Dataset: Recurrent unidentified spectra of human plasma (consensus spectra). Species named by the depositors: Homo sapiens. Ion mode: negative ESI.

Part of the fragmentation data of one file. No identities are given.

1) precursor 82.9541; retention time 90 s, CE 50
50.9639 12
66.9590 100
82.9539 76

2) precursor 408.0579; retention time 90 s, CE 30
92.9277 100
101.0238 3
130.0870 26
152.9953 3
188.0456 35
202.1081 6
224.0900 4
260.0670 12
282.0486 3
350.0990 4

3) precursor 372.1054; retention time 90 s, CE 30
126.9047 3
128.0351 100
129.0385 3

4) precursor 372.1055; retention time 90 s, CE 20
126.9047 3
128.0352 100
129.0385 3

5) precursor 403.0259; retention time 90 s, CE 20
112.0405 34
146.0282 2
168.0101 14
190.0180 13
191.0198 9
211.9999 100
213.0030 6
247.0700 17
281.0578 6
325.0477 23
326.0496 2
343.9947 11
344.9976 3
403.0250 3

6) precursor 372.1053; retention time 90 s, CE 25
126.9047 3
128.0351 100
129.0384 3

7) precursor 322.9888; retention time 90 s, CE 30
78.9187 100

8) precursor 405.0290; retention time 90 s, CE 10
191.0192 100
192.0227 5
387.0177 2
405.0281 89

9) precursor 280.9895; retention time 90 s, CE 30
87.0083 100
108.9902 14
127.0007 29
147.9379 12
148.9827 15
149.9350 14
151.0008 17
165.9922 6
168.9953 15
169.0113 9
176.9043 7
176.9777 48
190.9934 11
194.9883 10
212.9850 28
213.0010 13
234.9833 9
240.9703 10

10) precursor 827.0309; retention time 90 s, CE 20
111.0074 4
191.0185 22
380.9745 2
424.9642 2
442.9745 100
443.9783 9

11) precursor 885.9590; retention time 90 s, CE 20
111.0075 10
191.0185 100
192.0219 4
413.9247 4
457.9125 13
501.9033 7
502.9108 9
693.9310 7
694.9338 8

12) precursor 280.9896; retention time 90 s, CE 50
59.0135 5
87.0084 100
97.0267 6
105.9274 4
107.9245 4
108.9903 37
127.0009 86
128.9641 6
132.9146 4
146.9746 15
147.9380 4
148.9829 16
149.9350 4
151.0009 7
168.9954 19
170.9746 4
176.9044 4
176.9778 4

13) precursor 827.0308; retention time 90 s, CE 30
87.0074 3
111.0076 20
191.0186 35
234.9532 2
268.9583 16
276.9632 5
308.9897 6
318.9738 4
336.9844 28
338.9637 100
339.9675 6
362.9637 3
380.9743 52
381.9779 3
382.9536 4
424.9640 17
442.9746 96
443.9787 8

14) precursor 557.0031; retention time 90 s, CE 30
160.8424 2
212.0258 4
227.9844 2
256.0156 11
300.0053 37
301.0082 2
343.9950 100
344.9978 8
366.9845 3

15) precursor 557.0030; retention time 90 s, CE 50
92.9288 10
142.9677 6
156.9836 9
160.8428 6
183.9946 16
184.9422 42
200.9735 35
203.9605 19
212.0258 100
212.9733 7
226.9762 20
227.9844 44
245.9948 55
256.0156 98
257.0184 6
274.0260 17
300.0054 55
343.9948 14

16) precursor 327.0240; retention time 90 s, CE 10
82.9538 100
101.0241 2
130.0870 18
202.1081 26
244.1187 4
292.1399 60
327.0235 2

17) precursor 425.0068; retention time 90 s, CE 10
155.8553 2
189.0397 5
232.9260 3
267.9684 3
303.0384 2
314.8814 5
347.0283 100
348.0308 15
378.9876 2
381.0163 7
405.0001 5
425.0059 39

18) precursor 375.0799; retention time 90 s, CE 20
59.0248 51
80.9164 3
82.9539 28
92.9276 6
102.9564 3
103.0143 6
128.0349 9
129.0382 3
130.0391 2
131.0095 100
132.0125 3
199.9408 4
286.0604 3
339.2033 2

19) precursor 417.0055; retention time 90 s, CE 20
92.9274 3
133.9223 3
161.9172 13
188.0457 7
195.8104 3
224.0897 5
232.9911 10
260.0666 2
282.0489 7
290.9962 100
291.9995 7
315.0412 6
319.0264 3
337.0383 6
345.0509 16
350.0978 5
381.0280 47
382.0315 6

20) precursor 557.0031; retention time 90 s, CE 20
300.0054 3
343.9949 100
344.9976 9
366.9846 2

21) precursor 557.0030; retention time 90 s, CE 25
256.0155 2
300.0052 12
343.9950 100
344.9978 8
366.9843 2

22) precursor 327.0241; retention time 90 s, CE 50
82.9539 81
101.0241 3
130.0870 100

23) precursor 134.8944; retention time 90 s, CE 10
89.0240 8
134.8942 100

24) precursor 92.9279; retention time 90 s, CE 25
65.0141 3
65.0392 2
90.9038 1
92.9277 100

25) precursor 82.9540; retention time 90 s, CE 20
66.9589 3
82.9539 100

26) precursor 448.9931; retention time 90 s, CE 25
111.0083 2
191.0193 9
218.9883 3
230.9858 3
234.9832 3
240.9703 10
274.9758 8
282.9809 9
300.9915 12
315.0069 9
344.9812 100
345.9849 9
386.9918 8
448.9918 15

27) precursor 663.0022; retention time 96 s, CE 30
85.0289 2
87.0082 4
111.0082 39
129.0187 2
173.0086 3
191.0192 100
192.0225 4
322.9732 2
344.9812 20
366.9632 7
386.9918 2
448.9920 14
470.9737 8

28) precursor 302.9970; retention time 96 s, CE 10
111.0085 2
170.0032 2
176.9044 2
191.0193 100
192.0228 5
199.9409 3
213.0012 14
216.8968 3
302.9958 21

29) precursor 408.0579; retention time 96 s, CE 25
92.9277 100
130.0870 18
152.9953 4
188.0457 27
202.1081 7
260.0668 13
282.0488 8
350.0984 12

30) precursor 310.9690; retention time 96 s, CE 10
191.0193 100
192.0226 5
200.9486 8
268.9360 2
310.9681 39
